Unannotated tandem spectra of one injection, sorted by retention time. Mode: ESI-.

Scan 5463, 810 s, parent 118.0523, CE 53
118.0529 68
74.0252 82
74.0058 43
72.0095 100

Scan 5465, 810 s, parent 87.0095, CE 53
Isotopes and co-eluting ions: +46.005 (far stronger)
87.0093 100
80.8140 98
78.2822 78
77.1545 82

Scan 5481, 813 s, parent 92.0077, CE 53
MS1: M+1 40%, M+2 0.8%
81.1042 100
74.5805 98

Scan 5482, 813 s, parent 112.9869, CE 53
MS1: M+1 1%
112.9870 4
68.9959 100

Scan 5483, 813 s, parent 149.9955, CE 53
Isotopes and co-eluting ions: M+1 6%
149.9956 100
106.0058 53
95.8029 50
80.5357 46
74.4457 47
68.8712 58
54.7390 55
54.2292 45
52.4240 52

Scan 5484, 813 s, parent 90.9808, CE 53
67.6307 85
63.4751 100
63.0378 82

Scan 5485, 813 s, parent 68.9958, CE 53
66.7010 90
65.6572 87
54.7146 100
52.9980 85
51.9108 83

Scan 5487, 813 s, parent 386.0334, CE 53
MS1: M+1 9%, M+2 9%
300.6747 50
150.6936 53
119.8267 47
91.9922 100
80.8874 48
74.5865 43
73.8525 42
68.7532 39
66.5675 43
58.8291 43

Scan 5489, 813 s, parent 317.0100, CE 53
233.7584 87
229.7253 96
179.8153 87
160.7458 93
127.4856 100
114.5179 82
79.8110 89
72.9933 91

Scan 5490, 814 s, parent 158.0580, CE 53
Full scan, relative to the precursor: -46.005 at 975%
112.0534 100
78.8624 46
65.7967 43
61.2065 37

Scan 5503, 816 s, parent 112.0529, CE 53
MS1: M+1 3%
112.0530 100
94.3198 3
51.3525 3

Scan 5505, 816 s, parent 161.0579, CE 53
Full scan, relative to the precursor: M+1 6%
132.8662 46
131.0475 100
113.0217 36
87.0568 36
85.0478 37
74.0248 58

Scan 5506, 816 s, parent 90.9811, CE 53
66.6168 100

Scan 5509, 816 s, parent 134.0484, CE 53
134.0490 50
116.0089 56
91.9927 100
73.8991 16
72.0175 39
71.0144 26
66.0359 17
60.8943 16
55.0120 17

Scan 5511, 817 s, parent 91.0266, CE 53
73.1599 99
72.5082 100
61.2386 97

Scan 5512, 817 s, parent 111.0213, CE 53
111.0217 22
102.0122 18
78.9594 100
66.3055 16

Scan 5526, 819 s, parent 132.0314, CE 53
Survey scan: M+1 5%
132.0320 34
88.0411 100
60.0754 23

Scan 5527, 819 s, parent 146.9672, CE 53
61.9883 100

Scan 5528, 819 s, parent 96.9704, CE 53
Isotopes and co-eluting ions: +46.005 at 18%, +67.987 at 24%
96.9705 7
79.9577 4
78.9594 100

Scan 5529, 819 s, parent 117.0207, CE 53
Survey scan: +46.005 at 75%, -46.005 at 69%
117.0207 27
97.9842 17
75.8898 13
73.0299 100

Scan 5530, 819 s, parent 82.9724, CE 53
80.2160 100
80.0492 91
61.4831 90
58.2235 86
57.1774 82

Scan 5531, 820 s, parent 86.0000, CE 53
86.0000 100
78.8908 16
62.0690 17
51.9293 14

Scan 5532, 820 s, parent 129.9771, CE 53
101.8575 8
91.9914 9
88.0410 9
61.9883 100
56.9210 8

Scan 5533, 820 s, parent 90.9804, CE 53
87.4211 100
86.6865 88
84.3992 79
59.4525 75
53.0094 68
50.6213 70

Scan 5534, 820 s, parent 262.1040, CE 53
165.8724 54
91.9939 54
91.9890 100
67.9050 52

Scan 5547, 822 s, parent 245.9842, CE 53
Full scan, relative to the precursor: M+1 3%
61.9883 100

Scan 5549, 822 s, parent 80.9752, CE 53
56.8511 100

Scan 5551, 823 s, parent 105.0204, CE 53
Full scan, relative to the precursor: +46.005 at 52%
105.0207 23
101.5590 18
91.9900 23
88.5301 22
85.2169 22
76.6620 19
59.0137 100

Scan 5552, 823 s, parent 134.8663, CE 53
134.8668 95
116.8644 11
115.8525 13
109.9358 12
93.9196 12
92.0261 100
89.0251 37
72.0471 11
66.0097 19
65.0146 39

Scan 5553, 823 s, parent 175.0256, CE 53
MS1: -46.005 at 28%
155.0306 33
92.9898 32
87.0095 100
78.9594 41

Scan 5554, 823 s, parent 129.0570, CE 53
91.0091 20
84.9435 100
81.9969 19
62.9836 16

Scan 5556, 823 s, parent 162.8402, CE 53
162.8404 75
97.0763 61
91.9898 100
59.9409 52

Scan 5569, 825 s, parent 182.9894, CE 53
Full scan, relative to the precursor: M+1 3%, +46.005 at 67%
112.9871 27
68.9958 100

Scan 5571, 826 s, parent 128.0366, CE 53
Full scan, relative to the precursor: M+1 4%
128.0367 100
112.5593 29
111.6811 31
102.2194 28
99.3932 29
86.7017 32
86.5078 32
71.4940 24

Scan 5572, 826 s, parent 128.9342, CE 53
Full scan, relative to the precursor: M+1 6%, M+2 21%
91.9913 26
84.9436 100
71.7688 11
61.8543 13
54.3483 11

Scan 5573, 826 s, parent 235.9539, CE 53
96.9445 5
91.9905 9
73.9387 5
61.9883 100

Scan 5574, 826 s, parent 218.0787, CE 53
215.3229 64
182.4356 65
115.0056 64
91.9902 100
61.8300 60

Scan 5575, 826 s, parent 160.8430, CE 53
160.8435 74
96.9557 64
91.9947 60
91.9900 100

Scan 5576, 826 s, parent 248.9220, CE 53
99.9268 100
91.9918 54
89.0785 29
64.0043 30
63.9854 27

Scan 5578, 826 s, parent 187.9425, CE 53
179.0564 26
141.8698 32
134.1095 30
99.9266 31
74.9161 27
67.0193 25
61.9884 100
51.0700 20

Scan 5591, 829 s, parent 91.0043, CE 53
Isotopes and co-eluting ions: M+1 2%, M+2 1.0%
71.9092 94
71.5748 98
60.7745 94
55.3838 100
52.1608 86
52.0071 92

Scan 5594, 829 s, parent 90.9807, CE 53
54.4620 98
54.2358 100
50.0070 99

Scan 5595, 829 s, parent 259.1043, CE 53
202.4297 77
174.5826 74
130.5823 78
78.9595 100
69.9055 68
68.4008 83
65.6719 84
60.5926 78
58.5928 72
56.1903 80
53.2352 60
50.5388 65

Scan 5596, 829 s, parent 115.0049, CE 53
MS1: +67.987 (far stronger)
96.2904 92
91.9918 100
87.2194 89
83.5037 86
71.6215 76
64.0559 86
62.5557 83
51.7856 74

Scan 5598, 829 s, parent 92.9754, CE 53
86.7121 100
83.5710 85
77.1034 85
70.3125 81
56.2533 78
53.8009 77

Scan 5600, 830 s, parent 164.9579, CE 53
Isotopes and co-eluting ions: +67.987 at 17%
130.8555 10
130.0417 10
96.9708 11
96.9613 20
78.9594 100
69.9003 10
61.0382 9
57.0014 9

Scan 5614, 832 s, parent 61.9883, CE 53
61.9883 100

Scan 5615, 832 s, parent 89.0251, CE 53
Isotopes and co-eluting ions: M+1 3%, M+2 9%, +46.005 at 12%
89.0252 100
86.3459 2
63.4152 2
59.6029 2
58.2534 2
50.5138 2

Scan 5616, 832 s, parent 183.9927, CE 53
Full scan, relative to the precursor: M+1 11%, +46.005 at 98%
176.2039 6
113.9904 26
112.9871 12
75.9137 5
69.9993 42
68.9958 100

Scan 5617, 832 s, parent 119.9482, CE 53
91.9928 18
91.9878 17
69.2863 13
61.9883 100
57.4718 11
55.1187 11

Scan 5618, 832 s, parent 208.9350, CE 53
180.3445 58
138.7070 53
125.6824 50
107.3133 49
94.3536 56
91.9910 100
91.8494 50
90.7583 51
83.9456 44
68.9962 51
67.3733 43
62.3833 42

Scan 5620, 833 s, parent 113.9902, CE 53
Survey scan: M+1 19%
94.0872 65
73.4729 69
72.1288 56
68.9960 100
66.2930 59
60.4902 54
58.6507 56
50.6858 51

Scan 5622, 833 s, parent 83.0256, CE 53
83.0256 100
78.6880 15
64.8705 15
57.0330 14
51.4785 13

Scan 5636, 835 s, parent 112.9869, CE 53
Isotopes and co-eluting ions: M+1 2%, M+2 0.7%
112.9871 4
68.9959 100

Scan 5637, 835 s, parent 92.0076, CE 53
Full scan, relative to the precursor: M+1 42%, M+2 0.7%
75.3886 100

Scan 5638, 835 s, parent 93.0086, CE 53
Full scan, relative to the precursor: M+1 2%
82.7461 96
80.9334 94
74.8586 95
64.4325 100
61.1827 94

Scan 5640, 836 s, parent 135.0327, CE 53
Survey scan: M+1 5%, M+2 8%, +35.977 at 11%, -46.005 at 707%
135.0324 67
117.0962 14
92.0261 100
91.9902 17
89.0254 35
81.8755 10
66.0100 14
65.0148 42

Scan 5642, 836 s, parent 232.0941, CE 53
232.0949 6
140.0842 6
127.0524 4
116.9301 12
115.9220 21
100.9346 6
99.9268 100
96.0069 4
84.9394 6
73.0409 25

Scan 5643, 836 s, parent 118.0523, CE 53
102.6509 36
74.0251 100
72.0093 36
52.8158 24

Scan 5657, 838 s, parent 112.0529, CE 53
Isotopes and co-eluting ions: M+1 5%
112.0532 100
91.9909 4
79.5815 3
64.2240 3
63.8685 3
57.1401 3
52.2847 3

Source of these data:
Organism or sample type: Mus musculus
MS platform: Thermo Q Exactive Orbitrap
Study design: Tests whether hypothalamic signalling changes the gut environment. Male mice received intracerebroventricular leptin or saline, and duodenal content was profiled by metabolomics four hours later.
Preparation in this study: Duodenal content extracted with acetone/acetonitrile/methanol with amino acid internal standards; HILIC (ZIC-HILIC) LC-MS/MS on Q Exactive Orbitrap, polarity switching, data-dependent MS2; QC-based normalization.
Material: duodenum intestinal content
Time: 4 h after injection
Treatment: intracerebroventricular leptin
Dose: 3 µg per mouse
Title: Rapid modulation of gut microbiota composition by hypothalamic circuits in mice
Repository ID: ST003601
